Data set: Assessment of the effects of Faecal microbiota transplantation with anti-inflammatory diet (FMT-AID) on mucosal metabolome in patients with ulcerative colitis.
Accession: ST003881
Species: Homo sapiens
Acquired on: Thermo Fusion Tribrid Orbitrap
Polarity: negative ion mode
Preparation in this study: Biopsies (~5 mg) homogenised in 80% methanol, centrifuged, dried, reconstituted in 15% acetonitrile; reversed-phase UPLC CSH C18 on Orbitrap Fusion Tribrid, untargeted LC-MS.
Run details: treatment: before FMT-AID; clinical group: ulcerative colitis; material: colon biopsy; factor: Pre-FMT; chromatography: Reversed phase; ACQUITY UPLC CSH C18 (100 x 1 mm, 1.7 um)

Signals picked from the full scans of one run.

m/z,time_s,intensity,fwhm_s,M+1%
514.2997,456,2.2e4,7,-
525.2359,456,1.4e4,7,-
195.0431,456,9.6e3,14,-
95.0249,456,7.3e3,21,-
608.2212,456,6.9e3,9,-
206.0459,457,3.5e4,41,-
204.0666,457,2.7e4,7,-
283.1553,457,2.1e4,7,-
275.1139,457,1.2e4,7,-
147.0450,457,9.3e3,12,-
616.3316,459,7.3e4,11,31
227.1290,459,2.7e4,11,-
431.2301,459,1.3e4,16,-
222.9503,459,1.2e4,98,-
371.2302,459,1.1e4,9,-
203.0866,459,7.7e3,87,-
244.1192,459,7.7e3,11,-
674.3735,461,9.6e4,7,29
283.1189,461,7.5e4,16,11
230.9559,461,5.8e4,263,-
146.9232,461,4.0e4,57,-
206.0823,461,3.4e4,9,-
194.0406,461,1.6e4,12,-
264.0879,461,1.4e4,11,-
169.0506,461,7.7e3,30,-
127.0035,461,5.8e3,35,-
872.3840,463,3.9e4,5,-
348.1930,463,3.7e4,7,-
781.3473,463,2.2e4,7,-
642.3472,463,1.7e4,7,-
218.0857,463,1.4e4,7,-
116.9259,463,7.6e3,112,-
116.9315,463,6.1e3,7,-
208.0615,464,7.3e4,35,-
247.0825,464,3.0e4,9,-
358.1986,464,2.8e4,9,-
472.2779,464,2.6e4,7,-
699.3693,464,2.1e4,7,-
710.3530,464,1.7e4,7,-
674.3526,464,1.5e4,7,-
